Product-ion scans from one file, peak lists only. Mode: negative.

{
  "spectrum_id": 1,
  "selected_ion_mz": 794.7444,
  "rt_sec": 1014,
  "masses": [96.970, 176.936, 198.918, 464.789, 482.799, 526.745, 544.758, 562.769, 580.774, 598.788],
  "heights": [893, 302, 230, 682, 593, 999, 976, 753, 902, 978]
}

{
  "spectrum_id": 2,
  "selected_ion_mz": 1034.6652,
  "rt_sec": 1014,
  "masses": [96.969, 104.006, 410.866, 650.672, 722.719, 740.729, 967.332],
  "heights": [604, 512, 566, 568, 643, 999, 604]
}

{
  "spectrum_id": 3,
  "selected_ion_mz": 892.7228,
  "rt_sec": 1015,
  "masses": [96.970, 216.928, 425.409, 459.828, 537.318, 544.754, 562.770, 580.779, 596.527, 598.786],
  "heights": [807, 234, 235, 236, 282, 400, 334, 326, 283, 999]
}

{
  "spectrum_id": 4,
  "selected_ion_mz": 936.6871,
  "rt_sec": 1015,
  "masses": [352.978, 410.010, 588.726, 650.685, 668.694, 686.693, 704.710, 746.071, 846.128],
  "heights": [498, 476, 618, 655, 937, 999, 588, 523, 540]
}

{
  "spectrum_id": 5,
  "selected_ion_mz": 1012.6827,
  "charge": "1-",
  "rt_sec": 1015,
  "masses": [81.075, 172.845, 287.183, 466.148, 542.221, 584.749, 651.398, 691.620],
  "heights": [599, 688, 707, 695, 704, 999, 658, 694]
}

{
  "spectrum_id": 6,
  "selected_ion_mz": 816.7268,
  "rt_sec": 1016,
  "masses": [96.970, 160.115, 160.875, 204.073, 327.139, 398.955, 557.209, 566.738, 584.751, 602.761],
  "heights": [280, 251, 254, 227, 233, 224, 261, 438, 999, 485]
}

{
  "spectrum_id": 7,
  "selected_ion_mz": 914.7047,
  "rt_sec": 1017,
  "masses": [135.144, 183.179, 198.918, 407.035, 507.105, 566.738, 584.747, 602.759, 620.771, 768.148],
  "heights": [204, 195, 254, 188, 191, 999, 251, 352, 441, 234]
}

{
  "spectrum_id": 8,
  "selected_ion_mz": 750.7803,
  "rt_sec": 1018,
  "masses": [72.973, 96.969, 194.947, 216.928, 318.876, 420.826, 438.836, 456.845, 523.591, 652.633],
  "heights": [116, 182, 397, 174, 122, 622, 449, 999, 111, 122]
}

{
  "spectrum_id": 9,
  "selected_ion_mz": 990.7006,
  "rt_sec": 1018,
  "masses": [150.897, 156.122, 459.717, 544.758, 598.786],
  "heights": [214, 220, 238, 335, 999]
}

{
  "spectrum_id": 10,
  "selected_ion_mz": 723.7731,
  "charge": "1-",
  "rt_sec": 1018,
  "masses": [89.037, 94.034, 96.970, 161.023, 176.936, 194.946, 297.970, 376.791, 697.334],
  "heights": [137, 128, 999, 148, 263, 343, 141, 141, 154]
}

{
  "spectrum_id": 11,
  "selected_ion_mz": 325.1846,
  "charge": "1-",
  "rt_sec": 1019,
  "masses": [95.019, 156.831, 183.012, 203.255, 325.185],
  "heights": [7, 9, 17, 8, 999]
}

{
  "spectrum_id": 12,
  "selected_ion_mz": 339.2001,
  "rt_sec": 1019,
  "masses": [96.970, 143.950, 150.169, 163.113, 191.877, 200.922, 302.871, 339.200],
  "heights": [40, 28, 27, 32, 32, 39, 37, 999]
}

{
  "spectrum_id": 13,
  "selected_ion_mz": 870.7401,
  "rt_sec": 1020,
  "masses": [96.970, 176.935, 194.948, 442.804, 460.818, 478.828, 523.938, 576.803, 774.327],
  "heights": [320, 232, 391, 482, 999, 487, 272, 855, 262]
}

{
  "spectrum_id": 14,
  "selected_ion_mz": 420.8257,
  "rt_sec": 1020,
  "masses": [61.988, 80.965, 90.862, 129.875, 181.948, 286.039, 300.867, 402.814, 413.857],
  "heights": [593, 999, 539, 519, 562, 569, 723, 736, 563]
}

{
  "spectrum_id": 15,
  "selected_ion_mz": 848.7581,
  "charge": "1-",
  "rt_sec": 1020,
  "masses": [72.958, 96.970, 194.946, 456.849, 543.024, 577.607],
  "heights": [679, 657, 996, 788, 999, 722]
}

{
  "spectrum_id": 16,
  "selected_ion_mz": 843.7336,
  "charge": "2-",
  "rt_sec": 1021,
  "masses": [176.936, 194.947, 216.928, 218.163, 304.666, 360.630, 399.733, 470.748, 621.111, 1176.691],
  "heights": [999, 509, 858, 566, 592, 619, 644, 558, 628, 848]
}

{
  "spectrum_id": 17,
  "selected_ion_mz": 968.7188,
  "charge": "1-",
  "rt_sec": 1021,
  "masses": [84.079, 114.892, 166.920, 176.935, 451.429, 478.829, 576.809],
  "heights": [484, 499, 515, 629, 654, 706, 999]
}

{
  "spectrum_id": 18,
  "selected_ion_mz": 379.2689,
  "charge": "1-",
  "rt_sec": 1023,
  "masses": [55.012, 63.283, 67.317, 91.324, 138.403, 200.771, 230.343, 314.426],
  "heights": [233, 249, 248, 999, 311, 326, 355, 321]
}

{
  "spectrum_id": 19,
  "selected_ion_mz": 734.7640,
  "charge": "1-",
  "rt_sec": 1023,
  "masses": [78.959, 88.001, 96.970, 176.936, 194.947, 380.083],
  "heights": [153, 158, 999, 233, 154, 168]
}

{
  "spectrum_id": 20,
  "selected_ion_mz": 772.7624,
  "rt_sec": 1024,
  "masses": [96.970, 142.873, 194.946, 424.798, 442.808, 460.820, 478.828, 522.778, 576.803, 591.027],
  "heights": [331, 80, 125, 438, 999, 595, 563, 97, 96, 97]
}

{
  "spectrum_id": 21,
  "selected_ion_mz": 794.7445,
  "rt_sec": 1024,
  "masses": [96.970, 216.928, 442.808, 464.785, 482.799, 526.747, 544.755, 562.766, 580.775, 598.788],
  "heights": [320, 187, 303, 300, 271, 999, 839, 749, 669, 323]
}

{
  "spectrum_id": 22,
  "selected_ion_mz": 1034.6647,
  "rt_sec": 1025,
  "masses": [74.759, 76.177, 95.152, 95.871, 191.440],
  "heights": [981, 901, 997, 952, 999]
}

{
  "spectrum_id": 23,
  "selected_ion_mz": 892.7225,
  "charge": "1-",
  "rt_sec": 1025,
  "masses": [89.921, 91.069, 252.728, 406.753, 476.874, 526.743, 544.757, 562.768, 580.779, 598.787],
  "heights": [192, 181, 185, 224, 187, 224, 999, 289, 291, 824]
}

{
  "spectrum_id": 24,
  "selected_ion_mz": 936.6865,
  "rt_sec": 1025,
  "masses": [97.089, 545.530, 627.046, 668.688, 686.714, 704.718],
  "heights": [631, 720, 722, 999, 926, 929]
}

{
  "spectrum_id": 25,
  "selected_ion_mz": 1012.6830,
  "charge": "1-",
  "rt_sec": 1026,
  "masses": [199.073, 231.129, 566.744, 718.753, 720.484, 950.696],
  "heights": [744, 665, 716, 999, 830, 779]
}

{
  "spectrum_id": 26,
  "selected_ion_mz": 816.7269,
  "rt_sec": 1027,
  "masses": [96.970, 174.806, 440.033, 451.436, 476.774, 548.724, 566.735, 584.748, 602.771, 646.703],
  "heights": [982, 271, 279, 284, 270, 443, 610, 999, 332, 365]
}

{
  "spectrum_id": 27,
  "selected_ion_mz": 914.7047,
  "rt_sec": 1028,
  "masses": [76.912, 96.969, 103.046, 310.034, 421.280, 540.255, 566.737, 602.764],
  "heights": [428, 835, 418, 623, 490, 560, 999, 688]
}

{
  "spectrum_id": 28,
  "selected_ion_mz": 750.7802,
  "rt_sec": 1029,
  "masses": [55.044, 122.928, 194.946, 216.929, 246.150, 395.276, 402.815, 420.824, 438.837, 456.847],
  "heights": [60, 64, 108, 84, 68, 64, 101, 437, 75, 999]
}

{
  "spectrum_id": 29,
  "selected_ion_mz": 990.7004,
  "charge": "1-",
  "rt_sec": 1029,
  "masses": [74.027, 544.750, 566.436, 598.789],
  "heights": [211, 307, 275, 999]
}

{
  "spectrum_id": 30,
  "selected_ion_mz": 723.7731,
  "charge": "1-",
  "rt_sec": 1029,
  "masses": [56.892, 89.115, 91.120, 96.970, 113.897, 176.936, 185.193, 194.947, 276.977],
  "heights": [144, 133, 164, 999, 146, 223, 153, 505, 154]
}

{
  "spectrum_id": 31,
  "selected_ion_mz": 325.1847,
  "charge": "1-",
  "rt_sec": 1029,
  "masses": [86.909, 134.072, 134.084, 170.116, 183.012, 238.082, 312.346, 325.185],
  "heights": [8, 8, 8, 8, 16, 8, 8, 999]
}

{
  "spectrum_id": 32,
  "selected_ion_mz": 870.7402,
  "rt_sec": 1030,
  "masses": [78.959, 194.947, 204.856, 275.003, 353.413, 442.808, 460.818, 478.831, 576.810, 772.684],
  "heights": [236, 398, 221, 224, 225, 999, 423, 357, 378, 265]
}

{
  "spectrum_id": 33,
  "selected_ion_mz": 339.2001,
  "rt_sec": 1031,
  "masses": [89.017, 92.074, 96.970, 118.067, 151.118, 168.996, 198.919, 207.964, 233.256, 339.200],
  "heights": [26, 28, 43, 24, 32, 29, 29, 28, 30, 999]
}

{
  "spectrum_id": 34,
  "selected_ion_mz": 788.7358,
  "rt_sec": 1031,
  "masses": [436.298, 476.795, 494.629, 494.804, 574.770, 592.780, 759.254],
  "heights": [164, 276, 154, 290, 308, 999, 179]
}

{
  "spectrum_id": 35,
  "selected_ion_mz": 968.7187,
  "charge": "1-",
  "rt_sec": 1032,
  "masses": [253.855, 305.696, 334.821, 445.346, 533.752, 576.804, 627.507, 637.707, 821.190, 943.492],
  "heights": [240, 250, 264, 243, 275, 999, 236, 258, 264, 288]
}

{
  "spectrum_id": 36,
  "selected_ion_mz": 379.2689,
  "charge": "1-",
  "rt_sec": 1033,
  "masses": [54.974, 118.132, 139.007, 315.048, 342.751],
  "heights": [404, 425, 999, 518, 521]
}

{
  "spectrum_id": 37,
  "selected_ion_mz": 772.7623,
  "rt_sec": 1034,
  "masses": [96.970, 194.947, 424.796, 442.808, 460.817, 478.829, 522.771, 540.785, 558.798, 576.803],
  "heights": [388, 145, 559, 999, 785, 793, 166, 173, 121, 133]
}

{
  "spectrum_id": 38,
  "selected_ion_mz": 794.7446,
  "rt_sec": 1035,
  "masses": [96.970, 198.918, 424.791, 464.789, 482.797, 526.747, 544.755, 562.768, 580.779, 598.791],
  "heights": [341, 203, 193, 326, 218, 824, 999, 715, 563, 264]
}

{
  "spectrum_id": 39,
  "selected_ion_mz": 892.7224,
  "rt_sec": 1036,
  "masses": [246.748, 526.743, 544.753, 562.769, 580.773, 598.791, 720.716, 789.701, 793.791],
  "heights": [211, 352, 999, 282, 449, 867, 233, 246, 259]
}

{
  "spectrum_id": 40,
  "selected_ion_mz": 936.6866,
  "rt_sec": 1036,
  "masses": [69.946, 253.859, 489.076, 509.975, 526.926, 653.726, 668.692, 686.695, 704.705, 719.383],
  "heights": [478, 511, 648, 517, 585, 551, 896, 999, 714, 602]
}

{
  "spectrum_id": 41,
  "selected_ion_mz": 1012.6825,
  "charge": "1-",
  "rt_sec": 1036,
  "masses": [72.976, 318.202, 429.880, 525.949, 542.740, 566.739, 584.747, 738.224],
  "heights": [576, 664, 739, 741, 628, 774, 847, 999]
}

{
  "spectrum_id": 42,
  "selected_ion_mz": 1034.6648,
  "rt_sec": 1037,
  "masses": [126.120, 162.951, 169.827, 225.909, 537.158, 668.694],
  "heights": [662, 746, 729, 746, 759, 999]
}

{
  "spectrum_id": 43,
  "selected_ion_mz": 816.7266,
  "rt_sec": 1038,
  "masses": [93.088, 399.195, 400.737, 538.305, 548.724, 566.737, 584.746, 602.749, 620.764, 625.662],
  "heights": [392, 423, 432, 471, 999, 949, 886, 558, 478, 435]
}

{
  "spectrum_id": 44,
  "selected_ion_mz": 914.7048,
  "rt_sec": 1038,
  "masses": [78.959, 216.930, 325.996, 435.701, 566.738, 584.748, 602.760, 620.771, 742.661, 883.299],
  "heights": [194, 218, 193, 210, 782, 286, 344, 999, 223, 245]
}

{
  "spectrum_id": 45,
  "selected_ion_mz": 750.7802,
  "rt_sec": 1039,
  "masses": [96.969, 159.106, 194.947, 214.153, 318.876, 336.889, 420.827, 438.834, 456.851, 589.793],
  "heights": [415, 100, 150, 103, 181, 135, 475, 257, 999, 113]
}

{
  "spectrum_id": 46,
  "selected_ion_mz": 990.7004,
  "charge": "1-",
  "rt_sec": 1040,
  "masses": [220.799, 287.710, 326.387, 888.443],
  "heights": [877, 999, 808, 947]
}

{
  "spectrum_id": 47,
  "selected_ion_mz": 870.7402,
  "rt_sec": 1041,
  "masses": [96.970, 116.948, 124.123, 382.711, 442.808, 460.817, 478.830, 576.803, 676.146, 723.274],
  "heights": [489, 497, 436, 489, 999, 675, 726, 913, 552, 490]
}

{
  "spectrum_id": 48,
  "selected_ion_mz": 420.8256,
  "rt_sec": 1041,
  "masses": [59.064, 80.965, 203.184, 207.263, 402.815],
  "heights": [222, 999, 290, 272, 332]
}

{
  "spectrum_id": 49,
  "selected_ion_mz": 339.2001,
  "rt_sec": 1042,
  "masses": [78.959, 87.870, 96.970, 163.113, 200.924, 210.247, 214.125, 218.933, 272.916, 339.200],
  "heights": [29, 39, 49, 38, 36, 29, 34, 38, 34, 999]
}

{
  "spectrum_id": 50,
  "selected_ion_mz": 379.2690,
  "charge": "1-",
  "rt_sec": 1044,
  "masses": [80.890, 139.007, 199.766, 256.991, 344.256],
  "heights": [785, 999, 799, 821, 894]
}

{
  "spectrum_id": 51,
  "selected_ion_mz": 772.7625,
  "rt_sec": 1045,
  "masses": [96.970, 176.938, 194.948, 424.796, 442.808, 460.818, 478.829, 522.773, 558.796, 576.807],
  "heights": [459, 125, 193, 535, 799, 999, 806, 174, 164, 222]
}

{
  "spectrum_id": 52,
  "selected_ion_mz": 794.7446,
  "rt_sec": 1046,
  "masses": [78.959, 96.970, 337.932, 464.787, 526.744, 544.752, 562.767, 580.779, 598.789, 717.211],
  "heights": [131, 530, 126, 236, 605, 999, 558, 666, 269, 158]
}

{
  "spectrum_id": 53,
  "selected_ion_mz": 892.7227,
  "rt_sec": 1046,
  "masses": [194.946, 354.952, 482.801, 541.175, 544.753, 562.768, 580.775, 596.389, 598.788, 750.055],
  "heights": [227, 192, 214, 210, 702, 229, 336, 213, 999, 205]
}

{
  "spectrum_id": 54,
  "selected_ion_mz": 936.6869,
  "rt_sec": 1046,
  "masses": [91.062, 94.949, 250.186, 313.028, 355.311, 650.672, 671.197, 686.700, 801.142, 812.934],
  "heights": [450, 429, 578, 473, 511, 593, 545, 999, 504, 557]
}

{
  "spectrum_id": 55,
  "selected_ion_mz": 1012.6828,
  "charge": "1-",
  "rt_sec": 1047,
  "masses": [91.008, 250.957, 293.078, 305.042, 408.437, 602.774],
  "heights": [671, 741, 668, 672, 897, 999]
}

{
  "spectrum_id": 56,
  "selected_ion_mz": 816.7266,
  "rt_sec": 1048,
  "masses": [77.905, 96.970, 266.324, 331.651, 566.737, 584.747, 602.757],
  "heights": [246, 337, 218, 243, 999, 803, 493]
}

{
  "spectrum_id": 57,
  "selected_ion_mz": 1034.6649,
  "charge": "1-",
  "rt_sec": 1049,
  "masses": [88.907, 187.073, 663.668, 740.737],
  "heights": [690, 839, 917, 999]
}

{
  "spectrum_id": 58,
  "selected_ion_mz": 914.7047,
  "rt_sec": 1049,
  "masses": [96.969, 198.918, 341.096, 437.701, 459.982, 566.738, 584.749, 682.729],
  "heights": [213, 239, 199, 197, 205, 999, 306, 259]
}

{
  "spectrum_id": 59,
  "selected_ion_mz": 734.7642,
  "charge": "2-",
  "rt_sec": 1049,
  "masses": [134.682, 176.936, 194.946, 198.918, 216.929, 541.498, 836.032, 851.563, 864.670, 1198.296],
  "heights": [632, 930, 999, 716, 605, 596, 607, 636, 760, 606]
}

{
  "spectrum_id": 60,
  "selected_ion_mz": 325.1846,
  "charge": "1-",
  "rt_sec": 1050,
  "masses": [67.850, 84.060, 109.691, 183.012, 325.185],
  "heights": [11, 9, 10, 19, 999]
}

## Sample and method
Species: Homo sapiens
Acquired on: Thermo Q Exactive Orbitrap
This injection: strain: LNCaP AI; extract: butanol-methanol (1:1); method: negative polarity, reversed-phase C18; material: LNCaP AI cells; chromatography: Reversed phase; Acquity CSH C18 (100 x 2.1mm, 1.7um)
Study: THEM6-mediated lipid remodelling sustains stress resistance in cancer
